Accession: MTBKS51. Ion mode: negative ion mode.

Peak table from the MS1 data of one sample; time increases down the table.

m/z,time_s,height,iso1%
421.236,859,1.1e1,-
925.230,859,8.1e0,-
117.927,860,4.6e1,-
113.924,861,1.2e1,-
447.249,861,3.7e1,-
114.937,861,1.7e1,-
486.285,861,1.2e1,-
473.321,862,4.8e1,-
683.458,862,1.5e1,37
136.892,863,2.7e1,-
325.188,864,3.5e1,-
137.007,864,2.1e1,-
713.176,864,1.7e1,53
208.823,864,1.2e1,-
216.857,864,1.0e1,-
118.933,865,1.3e1,-
197.853,865,1.3e1,-
163.864,865,8.7e0,-
199.848,865,2.9e1,-
200.857,865,2.5e1,-
518.962,866,2.2e1,-
477.195,867,9.1e0,-
685.467,867,1.0e1,-
637.143,868,1.3e1,-
159.870,868,7.4e0,-
136.889,868,3.6e1,-
653.250,868,3.3e1,-
113.929,868,1.8e1,-
474.316,868,1.4e1,-
128.927,868,9.1e0,-
653.258,869,3.3e1,-
557.325,869,1.3e1,-
270.864,869,9.1e0,-
494.109,869,1.8e1,-
132.870,869,9.1e0,-
271.221,870,1.8e1,-
137.009,870,1.8e1,-
102.930,870,1.5e1,-
325.183,870,4.2e1,-
494.103,870,1.8e1,-
405.267,872,3.7e1,-
492.099,872,1.7e1,-
329.119,872,2.5e1,-
216.853,872,1.4e1,-
443.272,872,7.1e0,-
485.280,873,3.6e1,-
579.120,873,9.0e0,-
472.203,873,7.6e0,-
168.838,873,3.0e1,-
683.457,873,1.7e1,-
102.947,873,1.0e1,-
134.893,874,6.5e1,-
518.962,874,2.1e1,-
137.008,874,2.0e1,-
326.181,874,1.3e1,-
159.872,875,1.0e1,-
117.925,876,4.1e1,-
144.923,876,3.8e1,-
112.982,876,1.4e1,-
276.770,877,1.0e1,-
353.199,878,2.7e1,-
102.935,879,1.7e1,-
135.892,879,1.3e1,-
184.863,879,9.1e0,-
299.259,879,1.2e1,-
637.119,879,1.0e1,-
263.166,879,7.1e0,-
477.189,880,1.9e1,-
447.127,880,2.1e1,-
531.131,881,1.0e1,-
168.837,881,2.1e1,-
673.252,881,1.4e1,-
448.247,882,1.3e1,-
405.262,883,3.9e1,-
671.255,883,3.5e1,-
178.862,883,7.5e0,-
136.892,883,3.9e1,-
492.099,883,1.9e1,-
234.815,883,1.0e1,-
713.171,884,1.8e1,-
199.850,885,4.1e1,-
172.830,885,2.4e1,-
210.826,885,1.2e1,-
425.265,885,6.5e0,-
326.179,885,1.8e1,-
184.862,885,1.1e1,-
135.892,885,7.1e0,-
170.834,886,4.1e1,-
465.324,887,1.8e1,-
145.924,887,1.1e1,-
155.868,887,7.1e0,-
368.982,888,7.1e0,-
447.249,889,5.5e1,-
485.281,889,4.7e1,-
494.102,889,2.1e1,-
176.860,889,9.3e0,-
170.830,889,3.0e1,-
114.932,889,2.2e1,-
234.814,889,1.6e1,-
293.174,890,2.3e1,-
429.785,890,7.1e0,-
406.266,891,1.0e1,-
518.956,891,2.5e1,-
253.211,891,1.7e1,-
199.847,892,4.3e1,-
200.854,892,3.8e1,-
201.853,892,1.3e1,-
118.905,892,1.1e1,-
486.285,892,1.0e1,-
172.834,893,2.3e1,-
184.861,894,1.3e1,-
102.928,894,1.2e1,-
112.985,895,3.0e1,-
518.970,895,2.1e1,-
493.103,895,1.2e1,-
495.111,895,1.1e1,-
182.861,895,1.0e1,-
679.036,895,8.1e0,-
101.930,895,2.7e1,-
341.720,895,7.1e0,-
174.859,896,2.3e1,-
339.203,896,1.2e1,-
326.183,896,1.9e1,-
216.849,896,1.6e1,-
102.946,896,1.0e1,-
405.266,897,4.3e1,-
170.835,897,2.9e1,-
114.932,897,1.9e1,-
263.162,897,1.9e1,-
118.924,897,1.8e1,-
685.473,898,1.4e1,-
274.791,898,1.1e1,-
118.900,898,1.3e1,-
308.744,899,1.2e1,-
293.175,899,2.2e1,-
279.234,900,1.3e1,-
123.904,900,1.2e1,-
685.484,900,1.1e1,-
486.279,900,1.0e1,-
125.926,900,3.6e1,-
102.935,900,2.2e1,-
339.190,900,1.7e1,-
692.556,901,6.1e0,-
200.857,902,3.9e1,-
421.220,902,3.3e1,-
112.986,902,2.5e1,-
201.855,902,1.9e1,-
477.195,902,1.6e1,-
627.104,902,8.3e0,-
405.271,903,4.6e1,-
655.407,903,2.5e1,-
620.249,903,4.1e1,-
518.961,904,1.7e1,-
583.111,904,1.6e1,-
669.243,904,1.2e1,-
655.415,905,2.1e1,-
274.787,905,1.9e1,-
145.921,905,1.1e1,-
200.853,905,3.8e1,-
184.858,905,1.6e1,-
485.275,906,3.1e1,-
132.867,906,7.0e0,-
621.241,906,2.1e1,-
144.922,907,5.0e1,-
476.184,907,2.4e1,-
174.862,907,2.3e1,-
374.712,907,1.2e1,-
145.927,907,1.2e1,-
136.889,907,3.7e1,-
431.189,907,1.6e1,-
925.199,907,1.4e1,-
199.852,908,6.5e1,-
170.834,908,2.1e1,-
456.325,908,1.6e1,-
650.222,908,1.3e1,-
447.243,908,3.4e1,-
272.785,908,1.6e1,-
174.825,908,1.3e1,-
293.176,909,2.9e1,-
201.852,909,2.0e1,-
494.101,909,2.5e1,-
455.314,910,3.8e1,-
114.931,910,2.7e1,-
406.258,910,1.9e1,-
326.192,910,3.3e1,-
174.864,911,4.0e1,-
274.793,911,2.5e1,-
263.165,911,1.6e1,-
183.856,911,9.1e0,-
405.262,912,6.0e1,-
396.259,912,3.5e1,-
308.752,912,1.9e1,-
184.868,912,1.5e1,-
123.903,912,1.3e1,-
135.893,913,1.1e1,-
685.479,913,1.7e1,-
518.963,914,2.2e1,-
272.799,914,1.9e1,-
443.304,914,1.7e1,-
234.818,914,1.6e1,-
471.315,914,1.2e1,-
683.470,915,2.8e1,-
168.840,915,9.5e0,-
327.174,915,9.1e0,-
326.193,916,3.1e1,-
118.925,916,2.8e1,-
117.924,916,6.8e1,-
101.931,916,3.7e1,-
476.180,916,2.8e1,-
113.925,916,2.7e1,-
172.833,916,1.7e1,-
397.232,916,1.5e1,-
713.163,917,3.7e1,-
170.832,917,1.8e1,-
216.851,917,5.2e1,-
102.937,917,2.5e1,-
190.858,917,1.0e1,-
208.822,918,2.6e1,-
431.186,918,1.9e1,-
339.192,918,1.4e1,-
759.476,918,1.2e1,-
421.225,919,3.6e1,-
581.122,919,1.5e1,-
283.784,919,1.2e1,-
308.750,920,2.7e1,-
263.161,920,2.0e1,-
299.764,920,1.1e1,-
457.310,921,4.7e1,-
326.181,921,3.1e1,-
709.487,921,2.1e1,-
339.199,921,1.5e1,-
559.220,921,1.1e1,-
531.110,922,3.9e1,-
184.861,922,2.2e1,-
316.773,922,1.4e1,-
502.119,922,9.6e0,-
284.788,922,6.1e0,-
217.852,923,2.0e1,-
125.928,923,5.5e1,-
144.919,923,4.8e1,-
481.325,923,1.4e1,-
102.932,923,1.4e1,-
358.730,923,7.1e0,-
457.315,924,5.2e1,-
174.863,925,3.4e1,-
492.103,925,2.8e1,-
120.902,925,9.0e0,-
395.251,926,4.1e1,-
518.964,926,1.6e1,-
136.891,926,4.5e1,-
293.180,926,3.2e1,-
208.823,926,1.6e1,-
190.854,926,1.4e1,-
217.856,926,1.2e1,-
494.097,927,2.5e1,-
709.473,927,1.7e1,-
293.176,928,4.7e1,-
112.987,928,3.3e1,-
263.166,928,1.8e1,-
421.232,929,3.8e1,-
494.109,929,3.6e1,40
101.930,929,3.6e1,-
431.181,929,1.9e1,-
397.229,929,1.9e1,-
210.822,929,1.8e1,-
374.709,929,1.6e1,-
114.934,929,3.8e1,-
102.935,929,1.6e1,-
532.112,930,2.0e1,-
713.178,931,3.5e1,-
274.787,931,3.1e1,-
198.863,931,1.6e1,-
496.089,932,1.7e1,-
109.940,932,1.0e1,-
512.125,932,9.1e0,-
457.306,933,1.8e1,-
125.927,934,6.3e1,-
216.847,934,4.2e1,-
531.111,934,4.1e1,45
467.323,934,1.4e1,-
1001.236,934,1.2e1,-
141.929,934,9.3e0,-
421.226,934,4.1e1,-
169.872,934,1.8e1,-
283.781,935,1.4e1,-
214.859,935,1.1e1,-
531.117,935,3.7e1,49
201.853,935,3.1e1,-
485.335,936,1.3e1,-
118.929,936,2.7e1,-
184.866,936,1.9e1,-
443.310,936,1.8e1,-
477.188,937,2.9e1,-
208.823,937,1.8e1,-
374.715,937,1.2e1,-
406.268,937,2.6e1,-
457.324,938,2.0e1,-
685.463,938,1.7e1,-
483.337,938,4.2e1,-
568.961,938,1.5e1,-
671.024,938,9.1e0,-
308.753,939,1.9e1,-
197.857,939,1.5e1,-
126.930,939,1.2e1,-
686.506,940,1.2e1,-
287.777,940,1.0e1,-
476.187,940,4.6e1,-
136.894,941,3.1e1,-
176.862,941,1.2e1,-
457.316,942,2.0e1,-
234.816,942,2.0e1,-
707.452,942,9.1e0,-
101.932,942,4.0e1,-
234.823,943,2.2e1,-
395.247,943,2.0e1,-
272.790,943,2.0e1,-
263.167,943,2.8e1,-
406.262,943,2.4e1,-
113.925,944,3.8e1,-
184.865,944,2.4e1,-
283.779,944,1.4e1,-
135.893,944,1.8e1,-
118.902,944,1.7e1,-
451.315,945,2.0e1,-
494.108,945,3.7e1,-
531.118,945,3.0e1,-
274.787,945,2.4e1,-
518.961,946,1.8e1,-
174.866,946,1.7e1,-
118.925,946,2.7e1,-
272.783,946,2.3e1,-
523.335,947,9.4e0,-
406.271,948,3.1e1,-
925.219,948,3.0e1,63
446.158,948,2.4e1,-
509.315,948,1.0e1,-
263.160,949,3.5e1,-
359.150,949,2.5e1,-
431.181,949,1.1e1,-
183.856,949,9.7e0,-
356.159,949,3.9e1,-
492.102,949,3.9e1,-
255.231,949,3.5e1,-
403.157,949,2.4e1,-
114.934,950,3.8e1,-
709.518,950,1.7e1,-
294.177,950,1.5e1,-
311.159,950,1.3e1,-
118.901,950,9.8e0,-
234.817,950,4.0e1,-
421.229,950,3.7e1,-
451.332,950,2.2e1,-
789.224,950,1.4e1,-
123.903,950,1.0e1,-
376.118,950,9.1e0,-
299.261,951,2.6e1,-
614.391,951,2.3e1,-
403.167,951,2.0e1,-
340.177,951,1.8e1,-
384.156,951,1.7e1,-
135.970,951,1.4e1,-
145.924,951,1.2e1,-
401.155,951,1.2e1,-
326.185,951,2.3e1,-
655.411,951,2.0e1,-
518.956,951,1.3e1,-
409.269,952,5.9e1,-
102.937,952,2.3e1,-
407.265,952,1.7e1,-
476.194,952,1.1e1,-
299.780,953,1.1e1,-
185.863,953,8.5e0,-
272.793,953,2.1e1,-
183.854,953,1.3e1,-
683.492,954,3.9e1,-
144.926,954,3.5e1,-
120.896,954,7.1e0,-
421.223,954,3.0e1,-
263.167,954,2.5e1,-
308.745,954,1.9e1,-
201.857,955,3.0e1,-
208.825,955,2.2e1,-
184.863,955,2.1e1,-
339.195,955,2.0e1,-
219.834,955,1.3e1,-
606.189,956,1.3e1,-
277.142,956,1.1e1,-
141.925,956,8.1e0,-
263.163,957,2.8e1,-
701.500,957,1.8e1,-
123.902,957,1.3e1,-
713.460,957,8.1e0,-
635.244,957,1.3e1,-
789.223,957,8.1e0,-
144.920,958,3.8e1,-
492.094,958,1.7e1,-
197.858,958,1.4e1,-
272.785,958,1.7e1,-
392.685,958,7.1e0,-
101.932,959,4.6e1,-
